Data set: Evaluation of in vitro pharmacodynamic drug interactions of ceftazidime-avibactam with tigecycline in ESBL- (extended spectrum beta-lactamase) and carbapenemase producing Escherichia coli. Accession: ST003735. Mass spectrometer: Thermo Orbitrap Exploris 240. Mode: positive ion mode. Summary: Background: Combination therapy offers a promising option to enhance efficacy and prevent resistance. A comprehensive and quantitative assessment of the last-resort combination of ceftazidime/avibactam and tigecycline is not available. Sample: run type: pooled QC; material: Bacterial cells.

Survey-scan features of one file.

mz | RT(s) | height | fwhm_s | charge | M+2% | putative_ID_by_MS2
116.0705 | 110 | 1.2e7 | 12 | - | - |
88.1119 | 110 | 8.6e6 | 4 | - | - | C5H14N+
245.0952 | 112 | 1.4e7 | 6 | 1 | - |
241.1545 | 117 | 1.5e7 | 10 | 1 | - | C12H21N2O3+
485.2601 | 117 | 5.4e7 | 8 | 1 | 4 |
243.1337 | 117 | 5.0e7 | 10 | 1 | 1 |
687.5006 | 125 | 3.7e7 | 8 | 1 | 10 |
227.1753 | 125 | 1.7e7 | 9 | 1 | - | C12H23N2O2+
376.2227 | 125 | 9.1e6 | 11 | 1 | 3 |
572.4010 | 125 | 7.5e6 | 12 | 1 | - |
594.3966 | 125 | 7.2e6 | 10 | 1 | 7 |
344.2539 | 126 | 3.2e8 | 10 | 1 | 1 |
116.0705 | 126 | 2.6e7 | 18 | 1 | - | C5H10NO2+
199.1803 | 126 | 7.2e6 | 10 | 1 | - | C11H23N2O+
685.4848 | 128 | 2.2e7 | 12 | 1 | - |
213.1596 | 129 | 6.6e6 | 9 | 1 | - |
342.2383 | 132 | 2.6e8 | 11 | 1 | 1 |
683.4690 | 132 | 1.7e7 | 8 | 1 | - |
279.1699 | 135 | 1.4e8 | 8 | 1 | 1 |
136.0616 | 137 | 7.1e6 | 6 | 1 | - | C5H6N5+
371.1809 | 138 | 7.3e6 | 21 | 1 | - |
427.2911 | 143 | 1.7e7 | 11 | 1 | 4 | C21H39N4O5+
505.3014 | 144 | 6.7e6 | 12 | 1 | 5 |
245.1857 | 147 | 5.2e8 | 19 | - | - |
313.1543 | 147 | 1.0e7 | 9 | 1 | 3 |
275.1388 | 149 | 1.2e7 | 9 | 1 | - | C15H19N2O3+
99.0915 | 149 | 7.8e6 | 5 | 1 | - | C5H11N2+
246.1890 | 150 | 6.6e7 | 19 | - | - |
86.0963 | 150 | 1.4e7 | 30 | - | - | C5H12N+
116.0705 | 152 | 1.2e7 | 21 | - | - |
439.2911 | 154 | 7.1e7 | 27 | 1 | 3 | C22H39N4O5+
413.2755 | 154 | 2.2e7 | 12 | 1 | 3 | C20H37N4O5+
330.2383 | 154 | 9.0e6 | 13 | 1 | - |
251.1499 | 158 | 2.2e8 | 56 | - | - |
328.2227 | 163 | 2.1e8 | 18 | 1 | 1 |
655.4379 | 163 | 1.7e7 | 15 | 1 | 7 |
279.1699 | 169 | 1.4e8 | 9 | 1 | 1 |
252.1533 | 176 | 2.7e7 | 51 | 1 | - |
471.2445 | 177 | 8.2e6 | 24 | 1 | 4 | C21H35N4O8+
491.2859 | 179 | 1.8e7 | 15 | 1 | 5 | C25H39N4O6+
265.1544 | 181 | 1.1e8 | 12 | 1 | 1 | C14H21N2O3+
394.2334 | 181 | 2.4e7 | 11 | 1 | 3 |
104.1069 | 184 | 1.5e7 | 10 | - | - | Choline, C5H14NO [M]+
114.0660 | 185 | 1.6e7 | 3 | - | - |
116.0705 | 187 | 1.2e7 | 23 | - | - |
114.0660 | 189 | 2.3e7 | 11 | 1 | - |
104.1068 | 192 | 2.6e7 | 7 | - | - | Choline, C5H14NO [M]+
263.1420 | 193 | 5.2e7 | 13 | 1 | 4 | C11H23N2O3S+
229.1545 | 194 | 1.6e8 | 78 | - | - |
269.1064 | 196 | 3.5e7 | 22 | 1 | 4 | C11H17N4O2S+
104.1068 | 198 | 5.5e7 | 7 | - | - | Choline, C5H14NO [M]+
116.0705 | 200 | 1.3e7 | 21 | - | - |
544.3698 | 205 | 1.0e7 | 28 | 1 | - |
104.1068 | 206 | 1.5e8 | 7 | 1 | - | C5H14NO [M]+
105.1102 | 210 | 8.5e6 | 12 | 1 | - |
104.1069 | 211 | 1.6e8 | 7 | 1 | - |
316.2226 | 212 | 9.0e7 | 20 | 1 | - |
199.1440 | 212 | 8.4e6 | 19 | 1 | - | C10H19N2O2+
631.4379 | 212 | 7.0e6 | 17 | 1 | - |
522.4219 | 213 | 7.0e6 | 7 | 1 | 6 |
116.0705 | 214 | 1.1e7 | 6 | - | - |
104.1069 | 215 | 1.5e8 | 4 | - | - |
72.0806 | 216 | 1.4e7 | 9 | - | - |
546.3856 | 216 | 1.2e7 | 19 | 1 | 5 |
104.1069 | 217 | 1.4e8 | 9 | - | - |
86.0963 | 217 | 1.2e7 | 18 | - | - | C5H12N+
231.1700 | 219 | 8.2e8 | 26 | 1 | - | C11H23N2O3+
235.1186 | 219 | 6.8e7 | 43 | 1 | - | C11H15N4O2+
336.1915 | 219 | 2.6e7 | 13 | 1 | 2 |
72.0806 | 219 | 1.6e7 | 11 | 1 | - |
237.1343 | 219 | 1.2e7 | 29 | 1 | - |
247.1075 | 219 | 9.5e6 | 12 | 1 | - | C13H15N2O3+
132.1017 | 220 | 9.2e6 | 7 | - | - | C6H14NO2+
270.1921 | 223 | 2.2e8 | 13 | 1 | 1 | C12H24N5O2+
116.0705 | 223 | 1.0e7 | 4 | - | - |
130.0973 | 224 | 1.3e7 | 6 | 1 | - | C5H12N3O+
70.0650 | 224 | 8.6e6 | 15 | 1 | - |
314.2071 | 233 | 3.1e7 | 18 | 1 | - |
304.1765 | 233 | 1.7e7 | 12 | 1 | 2 |
132.1017 | 237 | 3.3e7 | 10 | - | - | C6H14NO2+
230.1578 | 238 | 3.9e7 | 13 | - | - |
166.0861 | 238 | 6.7e6 | 13 | - | - | C9H12NO2+
132.1018 | 240 | 3.3e7 | 3 | - | - | C6H14NO2+
116.0705 | 242 | 1.1e7 | 30 | - | - |
510.3280 | 245 | 1.1e7 | 23 | - | - |
132.1017 | 245 | 4.6e7 | 7 | - | - | C6H14NO2+
326.2071 | 247 | 1.7e7 | 40 | 1 | 2 | C16H28N3O4+
231.1699 | 248 | 2.6e8 | 4 | 1 | 1 |
265.1544 | 248 | 6.8e7 | 16 | 1 | 1 |
166.0861 | 248 | 1.2e7 | 10 | - | - |
316.2227 | 248 | 9.5e6 | 4 | - | - |
229.1465 | 248 | 7.4e6 | 12 | - | - |
360.1915 | 249 | 8.8e6 | 42 | - | - |
263.1422 | 252 | 2.7e7 | 14 | - | - | C11H23N2O3S+
132.1017 | 254 | 6.0e7 | 8 | - | - |
229.1601 | 254 | 1.1e7 | 16 | 1 | - |
394.2334 | 255 | 1.6e7 | 16 | 1 | - |
166.0861 | 256 | 1.5e7 | 7 | - | - |
132.1017 | 257 | 6.1e7 | 3 | - | - |
622.3802 | 257 | 9.7e6 | 13 | 1 | 8 | C31H52N5O8+
229.1544 | 258 | 1.4e9 | 24 | 1 | - |
70.0649 | 258 | 8.5e6 | 18 | 1 | - |
230.1516 | 258 | 1.1e7 | 22 | 1 | - |
70.0638 | 258 | 1.1e7 | 7 | 1 | - |
132.1018 | 259 | 7.3e7 | 3 | - | - |
86.0963 | 259 | 2.8e7 | 43 | - | - | C5H12N+
229.1470 | 259 | 1.3e7 | 18 | - | - |
276.1704 | 260 | 1.1e7 | 13 | 1 | - | C15H22N3O2+
229.1636 | 260 | 8.8e6 | 11 | - | - |
166.0861 | 261 | 3.1e7 | 6 | - | - |
514.3230 | 262 | 2.2e7 | 19 | 1 | 6 | C24H44N5O7+
116.0705 | 264 | 1.1e7 | 10 | - | - |
132.1018 | 265 | 9.9e7 | 7 | - | - |
560.3646 | 266 | 2.0e7 | 30 | 1 | 5 |
470.2969 | 267 | 1.1e7 | 16 | 1 | - | C22H40N5O6+
242.1860 | 268 | 1.3e8 | 11 | 1 | 1 | C12H24N3O2+
573.3963 | 268 | 1.2e7 | 9 | 1 | 7 |
86.0963 | 271 | 4.2e7 | 11 | - | - | C5H12N+
133.1050 | 271 | 8.2e6 | 7 | - | - |
332.2176 | 272 | 4.3e7 | 22 | 1 | - | C15H30N3O5+
120.0806 | 272 | 3.4e7 | 7 | - | - | C8H10N+
231.1125 | 272 | 1.3e7 | 9 | 1 | - |
116.0705 | 277 | 1.2e7 | 16 | - | - |
295.1648 | 278 | 1.2e8 | 12 | 1 | 1 | C15H23N2O4+
249.1266 | 280 | 1.4e7 | 14 | 1 | 4 | C10H21N2O3S+
167.0895 | 281 | 3.3e7 | 6 | - | - |
263.1310 | 283 | 6.7e6 | 8 | - | - |
594.3489 | 283 | 2.0e7 | 13 | 1 | 6 |
167.0894 | 284 | 5.6e7 | 8 | 1 | - |
120.0806 | 285 | 1.2e8 | 9 | 1 | - | C8H10N+
70.0638 | 285 | 9.6e6 | 17 | 1 | - |
265.1462 | 285 | 7.3e6 | 16 | - | - |
166.0861 | 287 | 5.5e8 | 15 | - | - |
120.0807 | 287 | 1.3e8 | 3 | 1 | - | C8H10N+
86.0963 | 287 | 8.1e7 | 17 | - | - | C5H12N+
172.1062 | 287 | 1.2e7 | 15 | 1 | - |
525.2703 | 287 | 6.9e6 | 13 | 1 | 9 |
263.1387 | 288 | 1.0e9 | 17 | 1 | - |
132.1017 | 288 | 2.5e8 | 8 | 1 | - | C6H14NO2+
120.0806 | 290 | 1.1e8 | 6 | - | - | C8H10N+
86.0963 | 290 | 1.0e8 | 3 | - | - | C5H12N+
304.1764 | 291 | 1.8e8 | 11 | 1 | 1 |
86.0963 | 291 | 1.2e8 | 6 | - | - | C5H12N+
86.0963 | 293 | 1.6e8 | 3 | - | - | C5H12N+
231.1126 | 293 | 9.5e6 | 8 | 1 | - |
550.3229 | 294 | 6.8e6 | 14 | 1 | - |
86.0963 | 295 | 1.8e8 | 5 | - | - | C5H12N+
132.1018 | 296 | 5.3e8 | 6 | - | - | C6H14NO2+
87.0996 | 297 | 1.3e7 | 12 | - | - |
132.1017 | 298 | 7.2e8 | 5 | 1 | - |
256.1766 | 298 | 2.9e8 | 8 | 1 | - | C11H22N5O2+
86.0963 | 298 | 2.6e8 | 8 | 1 | - | C5H12N+
139.1189 | 300 | 7.2e6 | 18 | - | - |
132.1017 | 301 | 7.4e8 | 7 | 1 | - |
87.0996 | 301 | 1.4e7 | 14 | 1 | - |
329.1492 | 302 | 3.6e7 | 12 | 1 | 2 |
371.2286 | 303 | 1.0e7 | 18 | 1 | - | C17H31N4O5+
254.1609 | 304 | 3.5e8 | 11 | 1 | - | C11H20N5O2+
86.0963 | 307 | 2.2e8 | 9 | - | - | C5H12N+
116.0705 | 308 | 1.1e7 | 19 | - | - |
217.1545 | 312 | 3.3e7 | 6 | - | - |
260.1425 | 312 | 1.9e7 | 9 | 1 | 4 | C11H22N3O2S+
276.1703 | 314 | 1.3e8 | 9 | 1 | 1 | C15H22N3O2+
320.1635 | 316 | 3.5e7 | 10 | 1 | 4 | C13H26N3O4S+
86.0963 | 317 | 8.6e7 | 7 | - | - | C5H12N+
129.1021 | 317 | 7.8e6 | 10 | - | - |
132.1017 | 318 | 2.2e8 | 3 | - | - | C6H14NO2+
301.1292 | 320 | 1.5e7 | 18 | 1 | 2 | C15H17N4O3+
118.0861 | 320 | 8.1e6 | 6 | - | - |
86.0963 | 321 | 1.0e8 | 6 | 1 | - | C5H12N+
217.1544 | 321 | 1.2e8 | 10 | 1 | - |
86.0963 | 321 | 1.1e8 | 5 | 1 | - | C5H12N+
374.2282 | 322 | 9.6e6 | 13 | 1 | 2 |
411.2598 | 322 | 8.8e6 | 16 | - | - |
86.0963 | 323 | 1.2e8 | 6 | 1 | - | C5H12N+
534.3491 | 323 | 8.1e6 | 7 | 1 | 5 |
132.1016 | 325 | 3.7e8 | 4 | - | - | C6H14NO2+
228.1703 | 326 | 1.2e8 | 9 | 1 | - | C11H22N3O2+
86.0962 | 327 | 1.8e8 | 6 | 1 | - | C5H12N+
318.2018 | 327 | 1.2e8 | 9 | 1 | 1 | C14H28N3O5+
545.3650 | 327 | 3.1e7 | 7 | 1 | 5 |
87.0996 | 327 | 9.1e6 | 3 | 1 | - |
311.1023 | 327 | 9.0e6 | 8 | 1 | - | C17H15N2O4+
340.1838 | 327 | 7.4e6 | 8 | 1 | - | C14H27N3NaO5+
132.1016 | 328 | 4.0e8 | 5 | 1 | - |
635.3963 | 328 | 2.1e7 | 7 | 1 | 7 |
356.1578 | 328 | 1.7e7 | 7 | 1 | 7 | C14H27KN3O5+
312.1914 | 328 | 1.6e7 | 13 | 1 | - |
532.3334 | 328 | 1.4e7 | 9 | 1 | 3 |
187.1075 | 328 | 1.4e7 | 8 | 1 | - | C8H15N2O3+
543.3494 | 328 | 1.3e7 | 7 | 1 | - |
139.1188 | 328 | 1.0e7 | 6 | - | - |
87.0996 | 328 | 9.3e6 | 6 | - | - |
159.1126 | 328 | 9.2e6 | 8 | 1 | - | C7H15N2O2+
69.0697 | 328 | 6.7e6 | 10 | 1 | - |
415.2547 | 329 | 2.1e7 | 15 | 1 | 3 | C19H35N4O6+
132.1017 | 330 | 3.4e8 | 11 | 1 | - |
86.0963 | 330 | 1.5e8 | 6 | 1 | - | C5H12N+
118.0861 | 330 | 4.4e7 | 6 | - | - |
86.0963 | 331 | 1.5e8 | 5 | - | - | C5H12N+
